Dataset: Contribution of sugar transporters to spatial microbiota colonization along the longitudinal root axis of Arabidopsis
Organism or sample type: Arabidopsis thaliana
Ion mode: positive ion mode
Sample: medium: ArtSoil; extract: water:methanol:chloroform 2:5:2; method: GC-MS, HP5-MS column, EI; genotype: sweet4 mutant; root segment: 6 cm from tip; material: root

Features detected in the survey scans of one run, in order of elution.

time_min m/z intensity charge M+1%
19.26 204.0 5.8e3 - -
19.26 361.1 2.6e3 - -
19.27 205.0 2.2e3 - -
19.28 219.0 1.3e3 - -
19.32 91.0 3.4e3 - -
19.32 129.0 3.7e3 - -
19.32 206.1 1.9e3 - -
19.33 203.0 2.5e3 - -
19.33 371.3 7.4e3 1 26
19.33 239.1 2.0e3 1 25
19.33 71.0 1.9e3 - -
19.33 85.0 1.8e3 - -
19.33 95.0 1.3e3 - -
19.44 299.0 1.3e3 1 32
19.46 361.1 2.4e3 1 37
19.48 179.0 1.6e3 - -
19.51 221.0 3.6e3 - -
19.51 218.1 6.3e3 - -
19.51 345.1 2.5e3 - -
19.51 219.1 2.4e3 1 26
19.51 295.0 1.6e3 1 33
19.51 68.0 1.4e3 - -
19.51 246.1 4.7e3 - -
19.51 232.1 4.4e3 - -
19.51 128.0 2.3e3 - -
19.51 142.0 1.8e3 - -
19.51 355.1 1.7e3 - -
19.51 157.0 1.6e3 - -
19.51 70.0 1.5e3 - -
19.51 273.1 1.5e3 - -
19.51 260.0 1.5e3 - -
19.51 373.2 1.4e3 - -
19.51 100.0 1.3e3 - -
19.58 117.0 5.3e3 - -
19.58 145.0 2.3e3 - -
19.58 397.3 3.0e3 1 34
19.59 132.0 3.4e3 - -
19.66 204.1 4.8e3 - -
19.76 129.0 5.1e3 - -
19.95 177.0 6.7e3 - -
19.95 102.1 5.7e3 - -
19.95 115.0 5.1e3 - -
19.95 109.0 5.1e3 - -
19.95 175.0 4.7e3 - -
19.95 201.1 4.1e3 - -
19.95 303.1 4.0e3 - -
19.95 289.1 3.0e3 - -
19.95 185.0 2.8e3 - -
19.95 187.0 2.8e3 - -
19.95 234.1 2.5e3 - -
19.95 256.0 2.1e3 - -
19.95 124.9 1.7e3 - -
19.96 345.1 1.2e4 - -
19.96 206.1 1.1e4 - -
19.96 247.1 1.0e4 1 21
19.96 347.1 9.7e3 1 31
19.96 369.1 9.7e3 - -
19.96 450.2 9.5e3 - -
19.96 306.1 9.3e3 - -
19.96 101.0 8.6e3 - -
19.96 241.1 8.4e3 - -
19.96 232.1 8.2e3 - -
19.96 233.1 8.2e3 - -
19.96 145.0 7.9e3 - -
19.96 183.0 7.2e3 - -
19.96 265.0 7.0e3 1 26
19.96 81.0 6.8e3 - -
19.96 435.2 6.6e3 - -
19.96 199.0 6.4e3 1 20
19.96 227.1 6.2e3 - -
19.96 142.1 6.2e3 - -
19.96 307.1 5.8e3 1 27
19.96 163.0 5.8e3 1 21
19.96 89.0 5.8e3 - -
19.96 113.0 5.6e3 - -
19.96 141.0 5.4e3 - -
19.96 279.0 5.1e3 - -
19.96 116.1 5.0e3 - -
19.96 255.1 4.3e3 - -
19.96 436.2 4.1e3 - -
19.96 156.1 3.8e3 - -
19.96 181.0 3.6e3 - -
19.96 153.0 3.6e3 - -
19.96 87.0 3.5e3 - -
19.96 85.0 3.4e3 - -
19.96 161.0 3.3e3 - -
19.96 242.1 3.1e3 - -
19.96 359.1 2.8e3 - -
19.96 304.1 2.7e3 - -
19.96 202.1 2.7e3 - -
19.96 99.0 2.6e3 - -
19.96 464.2 2.5e3 - -
19.96 167.0 2.5e3 - -
19.96 277.1 2.4e3 - -
19.96 275.1 2.4e3 1 22
19.96 228.0 2.3e3 - -
19.96 335.2 2.2e3 1 32
19.96 128.1 2.1e3 - -
19.96 61.0 2.0e3 - -
19.96 235.0 2.0e3 1 24
19.96 373.2 2.0e3 - -
19.96 467.2 1.8e3 1 44
19.96 413.0 1.8e3 - -
19.96 114.0 1.7e3 - -
19.96 465.2 1.6e3 - -
19.96 278.1 1.5e3 - -
19.96 577.2 1.5e3 1 56
19.96 250.9 1.5e3 - -
19.96 377.1 1.5e3 - -
19.96 379.0 1.3e3 - -
19.96 267.0 9.2e3 1 27
19.96 293.1 8.7e3 1 25
19.96 504.1 7.1e3 - -
19.96 415.1 6.6e3 - -
19.96 327.0 6.3e3 1 33
19.96 401.0 6.3e3 1 43
19.96 317.1 5.2e3 - -
19.96 173.0 5.1e3 - -
19.96 505.1 5.0e3 1 38
19.96 325.0 4.9e3 1 31
19.96 346.1 4.7e3 - -
19.96 292.1 4.4e3 - -
19.96 370.1 4.2e3 - -
19.96 318.2 3.6e3 - -
19.96 139.0 3.5e3 - -
19.96 416.0 3.3e3 - -
19.96 399.0 3.2e3 1 37
19.96 339.0 3.0e3 - -
19.96 151.0 2.7e3 - -
19.96 463.1 2.7e3 - -
19.96 111.0 2.5e3 - -
19.96 329.0 2.4e3 1 36
19.96 417.0 2.3e3 1 38
19.96 371.1 2.3e3 1 34
19.96 489.1 2.3e3 1 45
19.96 154.0 2.1e3 - -
19.96 374.1 2.1e3 - -
19.96 88.0 2.1e3 - -
19.96 178.0 1.7e3 - -
19.96 285.0 1.4e3 - -
19.96 353.0 1.4e3 - -
19.96 405.0 1.4e3 - -
19.96 340.0 1.3e3 - -
19.96 375.1 1.3e3 1 35
19.96 182.0 1.3e3 - -
19.96 263.1 2.7e3 1 26
19.96 475.0 2.4e3 1 45
19.96 461.0 2.4e3 - -
19.96 403.0 2.2e3 1 33
19.96 184.0 2.0e3 - -
19.96 280.1 1.9e3 - -
19.96 179.0 1.5e3 - -
19.96 290.1 1.3e3 - -
19.96 176.0 1.3e3 - -
19.98 197.0 7.5e3 1 19
19.98 270.1 3.0e3 - -
20.00 284.1 2.7e3 - -
20.01 71.1 3.9e3 - -
20.01 213.1 3.6e3 1 26
20.01 111.1 3.5e3 - -
20.01 123.0 1.5e3 - -
20.01 201.1 7.3e3 1 21
20.01 313.2 4.9e3 1 34
20.01 83.1 4.3e3 - -
20.01 329.2 4.1e3 - -
20.01 97.0 3.9e3 - -
20.01 95.0 3.4e3 - -
20.01 98.0 2.7e3 - -
20.01 139.1 2.5e3 - -
20.01 112.1 2.3e3 - -
20.01 84.0 2.3e3 - -
20.01 70.0 2.2e3 - -
20.01 330.2 1.6e3 - -
20.01 185.1 1.5e3 - -
20.01 228.0 1.4e3 - -
20.01 297.2 1.4e3 - -
20.02 247.1 3.0e3 - -
20.02 172.0 1.5e3 - -
20.02 469.3 1.5e3 1 33
20.02 82.0 2.0e3 - -
20.09 125.0 1.6e3 - -
20.10 97.0 4.9e3 - -
20.10 145.0 4.3e3 - -
20.10 159.0 4.1e3 1 17
20.10 143.0 3.7e3 - -
20.10 247.1 3.6e3 1 29
20.10 70.0 3.5e3 - -
20.10 91.0 3.2e3 - -
20.10 139.1 3.0e3 - -
20.10 66.9 2.5e3 - -
20.10 228.1 1.9e3 - -
20.10 201.1 1.0e4 1 21
20.10 83.1 6.2e3 - -
20.10 71.1 5.4e3 - -
20.10 98.1 4.3e3 - -
20.10 85.1 4.0e3 - -
20.10 95.1 3.9e3 - -
20.10 113.0 3.2e3 - -
20.10 84.0 3.1e3 - -
20.10 231.1 2.8e3 - -
